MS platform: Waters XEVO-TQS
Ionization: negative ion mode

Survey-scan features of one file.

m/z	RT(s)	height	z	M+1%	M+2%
170.957	12	1.2e6	-	-	-
233.009	14	1.4e6	-	-	-
158.982	14	8.0e5	-	-	-
174.479	14	7.9e5	-	-	-
235.250	16	1.2e6	-	-	-
232.625	16	8.2e5	-	-	-
113.320	16	7.5e5	-	-	-
119.020	18	1.3e6	-	-	-
171.021	18	1.1e6	-	-	-
195.356	18	1.0e6	-	-	-
226.862	18	1.0e6	-	-	-
305.303	18	9.0e5	-	-	-
283.724	18	7.2e5	-	-	-
198.750	20	1.1e6	-	-	-
305.239	20	1.1e6	-	-	-
197.021	20	8.2e5	-	-	-
241.270	22	1.3e6	-	-	-
62.085	22	1.1e6	-	-	-
255.998	22	6.3e5	-	-	-
62.021	24	1.5e6	-	-	-
272.903	24	1.4e6	-	-	-
182.868	24	1.2e6	-	-	-
154.435	24	1.2e6	-	-	-
173.391	24	8.6e5	-	-	-
227.438	24	8.4e5	-	-	-
293.073	24	7.6e5	-	-	-
170.893	24	7.6e5	-	-	-
113.128	24	6.0e5	-	-	-
184.725	27	1.4e6	-	-	-
255.742	27	1.3e6	-	-	-
134.967	27	1.2e6	-	-	-
198.814	27	1.1e6	-	-	-
234.994	27	9.9e5	-	-	-
304.983	27	8.7e5	-	-	-
199.326	27	8.2e5	-	-	-
162.952	27	7.8e5	-	-	-
271.174	27	7.0e5	-	-	-
235.378	27	6.7e5	-	-	-
262.785	29	1.4e6	-	-	-
199.134	29	1.3e6	-	-	-
235.314	29	1.1e6	-	-	-
283.660	29	1.1e6	-	-	-
292.881	29	9.6e5	-	-	-
255.678	29	8.5e5	-	-	-
202.912	29	7.9e5	-	-	-
274.952	29	6.6e5	-	-	-
118.956	31	1.4e6	-	-	-
117.291	31	1.0e6	-	-	-
184.789	31	9.5e5	-	-	-
187.031	31	9.2e5	-	-	-
175.055	31	9.1e5	-	-	-
268.869	31	8.1e5	-	-	-
170.637	31	7.5e5	-	-	-
100.064	33	1.3e6	-	-	-
162.696	33	9.2e5	-	-	-
208.803	33	7.1e5	-	-	-
219.562	35	1.5e6	-	-	-
119.084	35	1.2e6	-	-	-
195.292	35	1.1e6	-	-	-
183.316	35	1.0e6	-	-	-
255.870	35	8.8e5	-	-	-
233.073	37	1.5e6	-	-	-
293.009	37	1.4e6	-	-	-
135.031	37	1.2e6	-	-	-
241.142	37	8.2e5	-	-	-
156.612	37	7.2e5	-	-	-
199.262	37	6.9e5	-	-	-
226.990	37	6.7e5	-	-	-
119.148	39	9.5e5	-	-	-
185.174	39	7.9e5	-	-	-
208.996	39	7.2e5	-	-	-
157.317	41	1.5e6	-	-	-
226.926	41	1.2e6	-	-	-
170.060	41	9.2e5	-	-	-
163.016	41	9.2e5	-	-	-
76.559	41	8.4e5	-	-	-
134.838	41	8.3e5	-	-	-
208.739	41	7.6e5	-	-	-
253.116	41	7.5e5	-	-	-
233.329	41	7.5e5	-	-	-
170.701	41	6.7e5	-	-	-
196.957	43	1.6e6	-	-	-
263.106	43	1.3e6	-	-	-
170.189	43	8.4e5	-	-	-
282.700	45	1.4e6	-	-	-
154.499	45	1.4e6	-	-	-
240.821	45	9.9e5	-	-	-
241.462	45	9.5e5	-	-	-
208.611	45	8.7e5	-	-	-
163.144	45	7.9e5	-	-	-
227.054	45	6.9e5	-	-	-
184.661	45	6.4e5	-	-	-
173.391	47	1.5e6	-	-	-
238.836	47	8.4e5	-	-	-
157.381	47	8.4e5	-	-	-
112.872	49	1.5e6	-	-	-
209.060	49	1.2e6	-	-	-
118.828	49	1.1e6	-	-	-
169.804	49	8.6e5	-	-	-
182.740	49	7.9e5	-	-	-
169.676	51	8.8e5	-	-	-
218.601	51	8.6e5	-	-	-
269.189	51	8.0e5	-	-	-
272.583	53	1.3e6	-	-	-
233.137	55	1.2e6	-	-	-
305.111	55	1.2e6	-	-	-
155.203	57	1.3e6	-	-	-
262.913	57	1.3e6	-	-	-
158.854	57	1.1e6	-	-	-
240.757	57	8.5e5	-	-	-
77.072	57	8.3e5	-	-	-
269.317	57	8.2e5	-	-	-
234.674	59	1.1e6	-	-	-
99.167	59	9.8e5	-	-	-
195.292	59	7.4e5	-	-	-
174.735	59	6.2e5	-	-	-
95.004	61	1.5e6	-	-	-
62.085	61	1.3e6	-	-	-
304.855	61	1.0e6	-	-	-
283.660	61	9.4e5	-	-	-
94.492	61	8.6e5	-	-	-
272.711	61	5.6e5	-	-	-
173.326	63	1.5e6	-	-	-
95.260	63	1.3e6	-	-	-
98.398	63	1.2e6	-	-	-
119.020	63	1.0e6	-	-	-
134.902	63	6.4e5	-	-	-
293.265	63	6.1e5	-	-	-
232.753	65	8.9e5	-	-	-
135.223	65	8.9e5	-	-	-
268.869	65	7.1e5	-	-	-
118.700	65	6.9e5	-	-	-
95.068	67	1.5e6	-	-	-
233.009	67	1.4e6	-	-	-
95.196	67	1.2e6	-	-	-
170.317	67	5.3e5	-	-	-
235.250	69	1.3e6	-	-	-
234.994	69	1.2e6	-	-	-
140.538	69	1.2e6	-	-	-
208.803	69	1.1e6	-	-	-
113.128	69	8.4e5	-	-	-
135.351	69	7.1e5	-	-	-
241.206	69	5.6e5	-	-	-
98.655	71	1.0e6	-	-	-
99.039	71	1.0e6	-	-	-
196.700	71	7.9e5	-	-	-
112.680	73	1.1e6	-	-	-
262.657	73	9.1e5	-	-	-
59.395	73	7.2e5	-	-	-
94.620	75	1.5e6	-	-	-
174.927	75	1.4e6	-	-	-
219.562	75	1.2e6	-	-	-
241.398	75	1.0e6	-	-	-
226.990	75	9.7e5	-	-	-
209.124	75	9.3e5	-	-	-
155.331	75	9.1e5	-	-	-
185.238	75	6.5e5	-	-	-
217.384	77	1.5e6	-	-	-
182.676	77	1.3e6	-	-	-
118.764	80	1.5e6	-	-	-
98.719	80	1.2e6	-	-	-
62.085	80	1.1e6	-	-	-
59.715	80	1.0e6	-	-	-
293.137	80	9.2e5	-	-	-
61.637	80	9.1e5	-	-	-
199.006	80	8.6e5	-	-	-
61.701	80	7.9e5	-	-	-
163.272	80	5.3e5	-	-	-
61.573	82	1.1e6	-	-	-
183.252	82	1.1e6	-	-	-
61.765	82	1.0e6	-	-	-
94.428	82	9.8e5	-	-	-
159.046	82	6.1e5	-	-	-
263.298	84	1.2e6	-	-	-
119.212	84	1.1e6	-	-	-
62.149	84	1.0e6	-	-	-
269.381	84	7.0e5	-	-	-
134.646	84	5.7e5	-	-	-
112.936	86	1.2e6	-	-	-
263.234	86	1.2e6	-	-	-
60.100	86	1.1e6	-	-	-
94.492	86	9.4e5	-	-	-
60.036	86	8.8e5	-	-	-
59.972	86	7.7e5	-	-	-
168.395	88	1.5e6	-	-	-
183.124	88	1.1e6	-	-	-
218.601	90	1.0e6	-	-	-
60.228	92	5.6e5	-	-	-
163.208	94	1.4e6	-	-	-
157.253	96	1.1e6	-	-	-
156.740	96	7.2e5	-	-	-
156.676	98	1.5e6	-	-	-
237.171	98	1.2e6	-	-	-
195.035	98	1.1e6	-	-	-
162.824	98	9.4e5	-	-	-
220.202	98	6.7e5	-	-	-
171.149	100	1.3e6	-	-	-
234.482	100	1.3e6	-	-	-
262.785	100	1.1e6	-	-	-
194.651	100	1.1e6	-	-	-
